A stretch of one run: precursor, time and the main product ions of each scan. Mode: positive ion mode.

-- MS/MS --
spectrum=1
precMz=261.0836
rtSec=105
       mz abundance
  127.038       210
  136.064       264
  175.080       178
  210.959       182
  214.970       368
  233.108       360
  235.732       306
  241.080       999
  242.013       389
  243.095       810

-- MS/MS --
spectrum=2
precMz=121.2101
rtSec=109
       mz abundance
  101.985       999

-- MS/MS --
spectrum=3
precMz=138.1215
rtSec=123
       mz abundance
  107.949        39
  120.585        82
  121.040       999
  121.584       127
  122.013       181
  126.514       194

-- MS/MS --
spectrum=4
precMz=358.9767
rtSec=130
       mz abundance
  121.051       125
  133.058       143
  145.131        81
  177.054        72
  180.067       999
  251.075       141
  265.222        72
  339.226       132
  341.276       960
  342.051        90

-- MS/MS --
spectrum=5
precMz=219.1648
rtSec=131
       mz abundance
  160.029       999
  161.130        23
  201.028       274
  202.005       228

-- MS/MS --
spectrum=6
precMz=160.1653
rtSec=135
       mz abundance
  114.953       478
  117.044        73
  129.907       224
  141.925       999
  157.959       206

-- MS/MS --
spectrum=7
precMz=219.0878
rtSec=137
       mz abundance
  160.031       999
  161.036        30
  201.013       197
  202.051       276

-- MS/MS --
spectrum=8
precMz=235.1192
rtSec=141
       mz abundance
  147.118       382
  157.052       500
  159.107       950
  174.036       399
  175.087       891
  175.996       371
  189.149       577
  191.081       999
  203.073       466
  217.045       523

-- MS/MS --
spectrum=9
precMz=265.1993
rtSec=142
       mz abundance
  113.111       308
  114.110       999
  131.146       439
  205.066       491
  206.041       783
  206.185       115
  223.083       504
  245.144       378
  246.070       160
  247.196       340

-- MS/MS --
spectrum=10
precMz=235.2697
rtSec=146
       mz abundance
  147.078       340
  159.113       999
  175.065       567
  185.012       288
  189.092       771
  191.081       969
  203.084       575
  207.094       309
  215.126       235
  217.125       363

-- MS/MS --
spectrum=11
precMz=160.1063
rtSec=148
       mz abundance
  114.987       309
  128.834        92
  132.177        89
  139.865       262
  140.897        97
  141.902       999
  149.865       191

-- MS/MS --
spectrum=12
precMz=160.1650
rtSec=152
       mz abundance
  114.937       630
  128.926        46
  131.918        82
  132.118       104
  140.113       234
  141.957       999

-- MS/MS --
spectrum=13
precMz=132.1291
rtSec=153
       mz abundance
  112.267       113
  113.934       742
  122.490       999

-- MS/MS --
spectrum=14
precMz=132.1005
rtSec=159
       mz abundance
  113.883       999
  115.048       178

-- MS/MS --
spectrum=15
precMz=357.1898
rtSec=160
       mz abundance
  131.022       185
  133.070       669
  145.035       999
  178.050       213
  225.129       182
  251.129       439
  264.147       217
  269.130       214
  281.103       230
  339.271       475

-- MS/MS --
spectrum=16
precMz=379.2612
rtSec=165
       mz abundance
  171.071       315
  195.048       383
  246.050       334
  252.228       325
  318.945       303
  332.982       468
  334.079       728
  359.932       417
  360.159       439
  361.142       999

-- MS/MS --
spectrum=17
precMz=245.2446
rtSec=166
       mz abundance
  120.097       954
  159.099       243
  186.097       308
  188.811       211
  215.026       504
  217.078       999
  225.065       161
  226.066       283
  226.958       169
  233.834       136

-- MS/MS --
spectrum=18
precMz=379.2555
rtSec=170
       mz abundance
  171.058       675
  195.035       669
  253.237       919
  270.866       595
  293.117       575
  353.046       999
  359.780       877
  360.199       818
  361.098       938
  362.150       832

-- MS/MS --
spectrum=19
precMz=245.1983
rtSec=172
       mz abundance
  120.069       999
  131.090       212
  158.954       178
  186.133       241
  187.033       130
  189.172       239
  215.067       514
  217.057       681
  225.992       181
  227.091       280

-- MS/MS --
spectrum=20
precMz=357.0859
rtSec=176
       mz abundance
  133.065       999
  145.090       905
  195.064       345
  206.994       256
  251.052       364
  269.044       403
  337.247       303
  338.049       639
  339.131       298
  340.012       235

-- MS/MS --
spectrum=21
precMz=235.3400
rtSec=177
       mz abundance
  131.111       245
  147.167       295
  157.084       268
  159.048       999
  175.005       649
  176.072       315
  189.076       704
  191.088       706
  203.035       401
  207.106       279

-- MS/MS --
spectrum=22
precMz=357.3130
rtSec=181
       mz abundance
  133.074       999
  145.052       626
  177.082       249
  189.018       232
  195.115       508
  251.081       312
  269.102       349
  295.076       235
  313.159       362
  339.115       275

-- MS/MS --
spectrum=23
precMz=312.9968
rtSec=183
       mz abundance
  117.080        71
  145.040       691
  146.030        71
  174.989        41
  177.048       999
  178.069       139
  188.000       583
  188.999        69
  206.008        33
  295.057        55

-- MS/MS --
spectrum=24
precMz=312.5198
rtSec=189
       mz abundance
  117.063        43
  133.047        32
  145.035       596
  146.064        57
  175.046        68
  177.015       999
  178.025        91
  188.014       622
  189.041        75
  295.071        54

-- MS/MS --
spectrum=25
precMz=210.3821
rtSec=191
       mz abundance
  151.045       999
  166.066        23
  167.031        25
  168.105       370
  169.209        20
  193.057       117

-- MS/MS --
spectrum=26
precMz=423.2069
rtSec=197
       mz abundance
  317.068       294
  360.061       295
  365.327       274
  378.964       325
  387.028       360
  403.031       810
  404.025       999
  405.058       956
  406.048       362
  407.186       311

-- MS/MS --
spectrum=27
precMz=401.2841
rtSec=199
       mz abundance
  133.070       999
  145.076       443
  177.039       279
  189.034       296
  195.061       320
  207.084       285
  277.964       242
  295.127       329
  313.169       511
  357.139       573

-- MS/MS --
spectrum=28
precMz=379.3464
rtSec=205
       mz abundance
  159.061       286
  195.096       540
  266.098       270
  268.032       455
  332.105       280
  339.713       379
  360.128       999
  361.034       543
  362.057       600
  363.069       407

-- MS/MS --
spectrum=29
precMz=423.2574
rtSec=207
       mz abundance
  359.020       340
  361.081       343
  379.142       999
  386.097       354
  390.040       364
  403.168       687
  404.073       669
  404.298       672
  405.068       398
  406.155       492

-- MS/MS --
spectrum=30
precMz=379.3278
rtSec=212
       mz abundance
  195.095       265
  300.094       289
  331.980       479
  333.142       265
  347.272       259
  348.126       363
  360.270       999
  361.092       881
  362.060       400
  362.980       326

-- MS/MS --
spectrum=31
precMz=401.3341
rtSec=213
       mz abundance
  133.070       999
  145.067       579
  177.062       360
  189.076       353
  195.078       268
  207.067       322
  251.074       459
  295.136       321
  313.129       537
  357.156       548

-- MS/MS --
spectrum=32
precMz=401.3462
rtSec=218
       mz abundance
  133.076       999
  145.040       467
  177.111       265
  189.025       260
  195.077       191
  207.107       241
  251.073       408
  295.115       255
  313.126       467
  357.163       420

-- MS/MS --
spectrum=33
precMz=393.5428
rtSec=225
       mz abundance
  216.038       349
  217.014        45
  300.066       999
  301.061       221
  333.081        70
  343.030        67
  361.078       230
  362.103        46
  375.071       410
  376.092        63

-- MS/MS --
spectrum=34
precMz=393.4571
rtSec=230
       mz abundance
  216.026       267
  268.115        66
  300.085       999
  333.091        73
  334.081        38
  343.079        95
  361.064       242
  374.140       103
  375.063       430
  376.116        70

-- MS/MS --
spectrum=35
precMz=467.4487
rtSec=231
       mz abundance
  361.167       263
  379.128       514
  423.161       999
  424.229       340
  446.206       275
  447.165       881
  448.122       658
  448.287       260
  449.164       388
  450.143       263

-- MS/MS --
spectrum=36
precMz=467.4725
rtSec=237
       mz abundance
  361.229       204
  366.897       234
  379.073       293
  401.022       330
  405.122       291
  423.075       999
  423.271       212
  424.173       385
  447.840       198
  449.170       240

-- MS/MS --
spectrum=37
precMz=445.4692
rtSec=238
       mz abundance
  133.065       889
  145.074       610
  176.996       454
  189.047       457
  215.112       346
  239.101       592
  295.102       460
  339.131       389
  357.192       999
  401.130       720

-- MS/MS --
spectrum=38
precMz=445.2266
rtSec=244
       mz abundance
  133.049       954
  177.060       999
  189.075       700
  239.059       536
  251.102       801
  295.113       729
  339.140       507
  357.120       712
  399.978       466
  401.188       824

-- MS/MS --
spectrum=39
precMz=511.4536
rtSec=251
       mz abundance
  405.106       171
  423.225       402
  435.084       237
  437.178       167
  449.210       468
  450.032       214
  467.210       999
  468.253       602
  493.070       223
  493.304       242

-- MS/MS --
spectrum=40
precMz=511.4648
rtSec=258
       mz abundance
  377.056       178
  406.240       173
  432.040       295
  439.303       171
  450.991       281
  466.137       210
  467.145       999
  492.073       263
  493.253       183
  494.001       284

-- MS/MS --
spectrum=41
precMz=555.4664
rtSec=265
       mz abundance
  361.134       108
  404.929        89
  405.182       200
  449.191       231
  511.159       999
  512.164       109
  525.210       204
  536.173       215
  537.245       128
  538.138       133

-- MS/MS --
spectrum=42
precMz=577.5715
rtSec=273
       mz abundance
  177.028       376
  215.034       355
  239.016       465
  283.052       441
  295.050       228
  339.077       373
  471.244       219
  489.240       466
  490.104       311
  533.166       999

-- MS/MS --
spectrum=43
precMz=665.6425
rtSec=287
       mz abundance
  215.094       308
  221.082       428
  339.179       448
  383.076       275
  445.215       297
  471.170       226
  533.286       333
  577.176       709
  621.297       999
  647.284       280

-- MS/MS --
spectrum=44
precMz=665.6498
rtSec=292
       mz abundance
  221.055       547
  239.068       641
  327.142       311
  339.056       348
  427.302       324
  471.180       445
  548.084       271
  577.187       544
  621.200       999
  647.148       354

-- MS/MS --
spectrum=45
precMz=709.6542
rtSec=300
       mz abundance
  215.136       481
  239.129       776
  283.104       878
  339.107       404
  371.126       713
  471.023       469
  621.292       755
  665.236       999
  679.302       417
  691.198       759

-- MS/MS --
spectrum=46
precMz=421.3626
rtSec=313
       mz abundance
  133.050       999
  177.033       614
  192.037       710
  195.081       575
  239.090       458
  327.105       853
  377.097       559
  399.220       461
  402.185       808
  403.081       559

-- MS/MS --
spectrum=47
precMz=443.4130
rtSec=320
       mz abundance
  133.051       481
  177.033       289
  214.074       332
  236.078       370
  358.141       311
  424.294       340
  426.020       999
  427.123       337
  432.678       378
  433.203       329

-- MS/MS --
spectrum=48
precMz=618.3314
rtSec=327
       mz abundance
  297.077        40
  298.035        75
  357.104       233
  358.077        73
  364.081        47
  480.149        52
  481.141       999
  482.145       149
  488.124       402
  489.137        85

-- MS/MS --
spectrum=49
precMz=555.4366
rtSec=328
       mz abundance
  387.026       249
  388.050       302
  445.492       254
  511.221       640
  520.050       263
  522.168       281
  536.079       999
  537.089       765
  539.040       348
  539.770       312

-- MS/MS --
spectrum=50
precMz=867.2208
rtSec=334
       mz abundance
  395.298        48
  412.337       360
  413.315        83
  414.334        64
  720.423       999
  721.389       460
  722.412       294
  723.433        54
  850.450       363
  864.391        83

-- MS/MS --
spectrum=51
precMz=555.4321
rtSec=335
       mz abundance
  388.077       999
  389.158        84
  406.785       129
  493.129       124
  511.226       253
  512.147        83
  526.116       101
  536.162       195
  537.029       115
  539.012        92

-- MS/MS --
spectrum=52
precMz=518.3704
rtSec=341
       mz abundance
  191.005       246
  192.991       111
  326.018        58
  328.009       105
  365.005        70
  383.027       999
  384.018       187
  472.076       226
  473.094        59
  500.081       125

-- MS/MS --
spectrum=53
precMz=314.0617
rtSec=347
       mz abundance
  111.099        23
  117.045        24
  145.015       183
  154.031        39
  177.023       999
  178.041        51
  188.079       172
  254.103        33
  294.118        31
  295.095        35

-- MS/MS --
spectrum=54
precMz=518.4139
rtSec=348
       mz abundance
  190.991       316
  193.020       388
  313.020        65
  326.076       127
  365.014       162
  383.006       999
  383.988       191
  472.087       165
  500.056       154
  501.119        62

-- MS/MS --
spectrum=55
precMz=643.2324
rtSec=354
       mz abundance
  462.149       100
  486.104        90
  488.144       197
  489.109        89
  504.054       109
  505.091        78
  623.150       999
  624.154       667
  625.170       202
  643.242       369

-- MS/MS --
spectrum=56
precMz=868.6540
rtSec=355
       mz abundance
  396.381        36
  398.290        37
  706.392        86
  720.443        45
  722.401       139
  850.502       999
  851.471       462
  852.435       102
  863.405        68
  866.447       252

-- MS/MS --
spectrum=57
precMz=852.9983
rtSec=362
       mz abundance
  380.298        38
  398.317       251
  399.301        65
  706.437       999
  707.414       454
  708.383        76

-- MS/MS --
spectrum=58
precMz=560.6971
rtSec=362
       mz abundance
  253.125        30
  366.399        55
  367.241        50
  380.264       197
  381.384        47
  384.291        33
  398.298       999
  399.333       283
  400.210        59
  544.308        38

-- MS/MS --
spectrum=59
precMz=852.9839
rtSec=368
       mz abundance
  380.290        21
  398.336       254
  399.332        81
  560.333        39
  706.440       999
  707.397       517
  708.395       109

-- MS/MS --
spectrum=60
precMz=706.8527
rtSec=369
       mz abundance
  380.293        94
  381.341        37
  398.319       476
  399.328       157
  560.350       999
  561.306       476
  562.362        97
  704.402        34

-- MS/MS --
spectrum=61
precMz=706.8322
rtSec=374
       mz abundance
  380.276        69
  398.323       475
  399.321       185
  560.378       999
  561.332       334
  562.379        34
  593.709        23

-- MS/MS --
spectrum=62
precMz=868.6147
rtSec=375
       mz abundance
  398.290       335
  399.341       100
  704.392        79
  706.458       999
  707.403       409
  722.416       772
  723.414       402
  724.399       118
  850.474        84
  866.542       116

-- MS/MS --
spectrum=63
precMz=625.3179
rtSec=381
       mz abundance
  364.081        88
  365.085        24
  460.144        86
  461.119        37
  462.164       133
  463.157        35
  488.134       999
  489.084       296
  490.103        67

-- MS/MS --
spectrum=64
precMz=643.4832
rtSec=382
       mz abundance
  202.996       475
  462.174       999
  463.216       330
  465.225       374
  488.070       838
  489.147       206
  599.271       277
  624.176       389
  625.120       867
  626.196       265

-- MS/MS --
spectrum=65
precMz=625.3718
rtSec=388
       mz abundance
  364.029        63
  426.372        50
  460.152       113
  462.152        66
  463.193        48
  487.097        58
  488.127       999
  489.122       258
  606.115        54
  607.180        78

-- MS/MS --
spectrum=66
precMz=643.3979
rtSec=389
       mz abundance
  394.107       999
  417.098       213
  463.258       393
  465.224       472
  519.075       285
  599.140       425
  623.100       218
  624.199       651
  625.216       771
  626.256       288

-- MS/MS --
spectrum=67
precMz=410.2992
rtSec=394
       mz abundance
  364.023       152
  364.992       149
  366.041       227
  373.962       832
  374.994       297
  376.968       230
  392.016       999
  392.965       253
  394.964       674
  395.953       134

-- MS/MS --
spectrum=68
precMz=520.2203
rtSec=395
       mz abundance
  163.012       175
  191.003       728
  192.979       829
  337.014       119
  365.020       719
  366.035       178
  382.986       999
  383.872       138
  502.108       330
  503.038       127

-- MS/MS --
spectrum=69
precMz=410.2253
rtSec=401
       mz abundance
  363.960       139
  365.042       133
  366.035       258
  373.986       896
  374.980       285
  376.931       163
  391.967       999
  392.967       338
  394.977       760
  395.989       132

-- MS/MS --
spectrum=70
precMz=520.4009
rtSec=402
       mz abundance
  191.026       750
  192.979       772
  337.002       219
  365.058       723
  382.968       877
  384.032       290
  483.288       247
  501.174       347
  502.060       999
  503.046       463

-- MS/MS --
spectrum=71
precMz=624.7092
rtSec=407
       mz abundance
  325.133       113
  393.147        84
  425.299       135
  460.144       125
  462.170       313
  488.126       999
  489.122       146
  605.217       155
  606.148       130
  607.158        66

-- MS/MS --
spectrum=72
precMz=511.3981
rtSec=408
       mz abundance
  331.145       486
  334.079       351
  349.213       937
  409.988       999
  411.094       454
  467.256       597
  491.253       298
  492.132       568
  493.221       391
  495.210       391

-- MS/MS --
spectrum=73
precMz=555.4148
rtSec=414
       mz abundance
  229.169       210
  356.304       244
  373.242       228
  423.116       388
  467.245       454
  474.553       201
  511.217       999
  512.213       382
  537.213       478
  539.210       247

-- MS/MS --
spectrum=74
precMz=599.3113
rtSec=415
       mz abundance
  361.132       312
  466.735       984
  467.241       999
  467.698       300
  511.170       270
  555.239       605
  568.203       337
  580.239       345
  587.642       394
  588.188       461

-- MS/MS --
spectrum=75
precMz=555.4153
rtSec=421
       mz abundance
  386.064       272
  405.171       296
  423.383       263
  478.327       332
  493.213       290
  511.261       999
  523.577       251
  536.588       241
  537.119       315
  538.114       847

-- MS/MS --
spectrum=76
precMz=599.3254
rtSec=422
       mz abundance
  376.100       194
  393.183       825
  394.161       276
  475.143       178
  483.281       134
  506.239       999
  507.240       365
  588.193       579
  589.205       221
  590.177       147

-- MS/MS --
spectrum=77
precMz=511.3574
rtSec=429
       mz abundance
  440.208       567
  449.147       460
  463.052       357
  465.022       516
  467.241       999
  492.091       654
  492.904       421
  493.362       898
  494.171       993
  494.937       484

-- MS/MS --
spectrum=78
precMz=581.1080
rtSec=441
       mz abundance
  361.193       703
  362.195       138
  376.065       389
  377.115       156
  466.764       255
  474.289       898
  475.212       556
  476.176       176
  573.291       999
  574.287       358

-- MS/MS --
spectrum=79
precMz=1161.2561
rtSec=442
       mz abundance
  785.438        21
 1096.631       999
 1097.577       604

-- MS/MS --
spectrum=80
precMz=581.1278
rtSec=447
       mz abundance
  361.197       714
  362.184       156
  376.113       355
  377.144       125
  466.730       184
  467.201       138
  474.260       999
  475.166       437
  573.326       830
  574.293       269

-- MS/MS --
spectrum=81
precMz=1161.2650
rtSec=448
       mz abundance
  892.571        21
  910.622        26
 1096.669       999
 1097.565       664

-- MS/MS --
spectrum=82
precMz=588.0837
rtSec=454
       mz abundance
  361.179       756
  376.101       495
  377.126       115
  473.732       189
  474.258       999
  475.245       237
  489.169       362
  490.151       117
  573.261       807
  574.256       480

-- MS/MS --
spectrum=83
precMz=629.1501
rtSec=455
       mz abundance
  202.996       756
  447.261       436
  448.299       139
  449.285       999
  450.267       252
  451.282       258
  585.185       112
  587.167       109
  609.173        99
  610.200       115

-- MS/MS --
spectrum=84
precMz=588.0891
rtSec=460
       mz abundance
  215.134       307
  337.177       722
  361.134       985
  376.026       640
  407.288       684
  409.264       257
  474.199       999
  475.222       668
  489.127       363
  573.282       593

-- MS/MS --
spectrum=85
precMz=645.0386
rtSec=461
       mz abundance
  203.027       163
  463.264       155
  464.189        25
  465.277       966
  466.272       257
  467.261       285
  468.256        50
  545.772        24
  643.291       999

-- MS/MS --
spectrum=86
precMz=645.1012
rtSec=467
       mz abundance
  202.996        38
  463.267        53
  465.318       123
  466.305        27
  467.374        21
  643.291       999

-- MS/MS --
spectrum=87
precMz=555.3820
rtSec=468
       mz abundance
  393.252       305
  410.194       330
  467.157       566
  493.111       318
  509.184       300
  511.174       999
  535.150       289
  536.344       643
  536.998       480
  537.194       679

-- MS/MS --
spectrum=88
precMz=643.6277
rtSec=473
       mz abundance
  203.006        54
  463.261       867
  464.306       340
  465.268       999
  466.237       216
  467.273        69
  525.373        27
  599.192        77
  624.269        30
  625.068        41

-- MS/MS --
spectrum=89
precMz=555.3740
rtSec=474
       mz abundance
  333.182       999
  334.204       270
  392.238       131
  436.206       142
  494.125       181
  495.060       212
  511.171       321
  536.085       355
  537.116       116
  539.178       121

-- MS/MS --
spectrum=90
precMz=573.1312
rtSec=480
       mz abundance
  360.054       255
  361.180       569
  362.099       104
  387.291       162
  458.788       240
  459.160       894
  459.760        81
  460.096       189
  474.235       999
  475.264       255

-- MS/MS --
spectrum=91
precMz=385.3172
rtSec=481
       mz abundance
  149.069        55
  163.019       194
  177.026       122
  190.994       999
  192.012       148
  195.001       453
  196.050        53
  339.040        58
  367.004       699
  368.009       144

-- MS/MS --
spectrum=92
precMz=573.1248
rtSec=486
       mz abundance
  344.159        96
  360.097       267
  361.130       646
  362.155       152
  387.298       194
  458.747       220
  459.175       991
  460.131       346
  474.248       999
  475.237       241

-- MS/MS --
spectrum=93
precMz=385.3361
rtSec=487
       mz abundance
  162.985       147
  177.005        81
  190.996       999
  192.008        41
  192.992        30
  195.009       320
  339.033        54
  366.218        60
  367.036       667
  368.014        50

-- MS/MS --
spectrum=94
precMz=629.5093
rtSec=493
       mz abundance
  200.980        48
  202.971       999
  203.977        76
  449.201       167
  449.352        31
  450.135        39
  451.262       102
  453.258        90
  580.085        32
  611.236        34

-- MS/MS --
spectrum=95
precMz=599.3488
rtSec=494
       mz abundance
  475.675       999
  476.131       295
  496.712       571
  511.263       343
  512.277       491
  555.274       668
  579.237       375
  580.214       400
  581.093       349
  582.234       362

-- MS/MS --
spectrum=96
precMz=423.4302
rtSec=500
       mz abundance
  295.136       962
  296.094       289
  325.181       292
  351.121       709
  365.134       302
  369.081       999
  395.298       258
  403.215       381
  405.254       369
  407.242       340

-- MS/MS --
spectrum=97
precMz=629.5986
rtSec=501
       mz abundance
  203.000       999
  449.319       396
  451.330       417
  455.223       356
  510.132       293
  568.264       477
  587.153       327
  588.183       384
  612.311       298
  613.236       299

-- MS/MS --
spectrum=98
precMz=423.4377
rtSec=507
       mz abundance
  281.158       141
  295.067       111
  335.163       142
  353.214       132
  387.210       117
  395.243       131
  404.092       135
  405.258       999
  406.221       266
  407.286       213

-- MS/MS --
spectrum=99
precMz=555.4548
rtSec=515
       mz abundance
  449.133       301
  493.074       303
  495.084       371
  511.101       767
  511.313       535
  528.709       319
  535.273       393
  536.267       509
  537.245       999
  538.347       453

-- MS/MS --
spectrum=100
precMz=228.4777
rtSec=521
       mz abundance
  135.178       999
  141.082       275
  159.084       268
  181.991       368
  185.065       360
  191.076       839
  193.803       336
  208.990       827

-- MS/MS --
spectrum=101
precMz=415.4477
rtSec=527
       mz abundance
  119.101       999
  120.079       115
  127.013        62
  133.072       199
  259.052        54
  277.030       114
  279.055        59
  295.049       399
  397.117       115
  398.117        53

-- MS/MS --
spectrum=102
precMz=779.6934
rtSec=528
       mz abundance
  365.053        42
  401.211       510
  402.191       102
  415.056        51
  437.191       298
  438.219        45
  742.316        40
  752.780        43
  762.346        51
  777.372       999

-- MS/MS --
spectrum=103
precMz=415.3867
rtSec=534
       mz abundance
  119.105       999
  120.073       124
  127.006        84
  133.081       222
  246.998       147
  258.983       109
  277.081        87
  295.069       219
  395.240        57
  397.172       138

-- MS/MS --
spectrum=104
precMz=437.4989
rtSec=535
       mz abundance
  303.070       999
  305.099       129
  339.139       128
  391.081       147
  403.189       173
  407.082       376
  418.196       133
  419.190       472
  420.212       220
  421.231       339

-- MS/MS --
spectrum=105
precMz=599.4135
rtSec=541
       mz abundance
  467.135       302
  512.207       402
  513.191       278
  539.222       486
  541.044       224
  555.276       999
  556.151       297
  580.262       224
  581.316       221
  582.351       316

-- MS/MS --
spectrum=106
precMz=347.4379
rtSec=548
       mz abundance
  143.053       542
  145.084       237
  175.037       394
  189.080       999
  199.109       291
  245.105       330
  255.141       330
  283.177       370
  301.137       331
  329.148       564

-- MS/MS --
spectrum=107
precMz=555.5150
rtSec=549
       mz abundance
  347.031       139
  363.147       160
  467.212       270
  510.147       323
  511.214       999
  512.175       275
  519.928       175
  535.936       239
  536.225       189
  537.245       336

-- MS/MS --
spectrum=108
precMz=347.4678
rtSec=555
       mz abundance
  143.058       226
  175.018       324
  189.034       999
  193.009       387
  245.047       231
  255.185       227
  283.101       288
  301.133       386
  311.180       408
  329.147       514

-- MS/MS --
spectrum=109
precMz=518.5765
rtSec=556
       mz abundance
  184.049       999
  184.994        65
  419.168        22
  428.296        23
  473.390        22
  499.064        71
  500.277       811
  501.238       181
  502.300        30

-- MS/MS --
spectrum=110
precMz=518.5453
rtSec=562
       mz abundance
  184.028       272
  185.004        21
  500.277       999
  501.271       296
  502.312        33

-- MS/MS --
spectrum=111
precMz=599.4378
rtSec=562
       mz abundance
  404.994       296
  493.321       142
  511.190       206
  538.297       141
  555.264       999
  563.030       186
  580.168       171
  580.992       607
  582.011       241
  582.257       164

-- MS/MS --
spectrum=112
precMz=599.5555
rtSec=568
       mz abundance
  203.026       276
  404.981       726
  511.069       245
  555.168       466
  563.041       331
  563.955       214
  580.357       278
  580.970       999
  581.188       345
  581.994       377

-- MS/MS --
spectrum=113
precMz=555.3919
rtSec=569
       mz abundance
  437.938       141
  449.241       151
  467.208       297
  493.110       190
  496.241       138
  511.163       267
  518.272       170
  536.176       329
  537.115       270
  539.095       999

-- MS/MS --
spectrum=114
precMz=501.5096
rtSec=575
       mz abundance
  292.984       101
  295.014       172
  305.040        88
  311.009       449
  312.013        84
  319.010       120
  465.195        72
  483.171       999
  484.201       347
  485.202       132

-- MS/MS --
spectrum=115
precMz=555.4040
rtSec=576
       mz abundance
  360.116       245
  363.021       385
  468.257       261
  495.115       754
  511.212       999
  535.341       278
  536.193       393
  537.221       429
  538.454       237
  539.038       636

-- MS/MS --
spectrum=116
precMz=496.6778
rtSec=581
       mz abundance
  236.122       115
  478.341       999
  479.323       329
  480.317        65

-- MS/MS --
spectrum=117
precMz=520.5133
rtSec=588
       mz abundance
  184.070       999
  185.019        59
  502.299       694
  503.264       239
  504.247        20

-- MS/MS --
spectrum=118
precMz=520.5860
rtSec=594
       mz abundance
  184.054       337
  185.053        23
  502.278       999
  503.285       327
  504.286        47

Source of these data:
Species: Fungi
MS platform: amaZon X
Preparation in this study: Crude extracts of fungal strains in pure culture analysed by UPLC-ESI-MS/MS on an amaZon X ion trap.
Method: UPLC-ESI-MS/MS, amaZon X
Material: crude extract of pure fungal culture
Setting: root endosphere isolate
Study: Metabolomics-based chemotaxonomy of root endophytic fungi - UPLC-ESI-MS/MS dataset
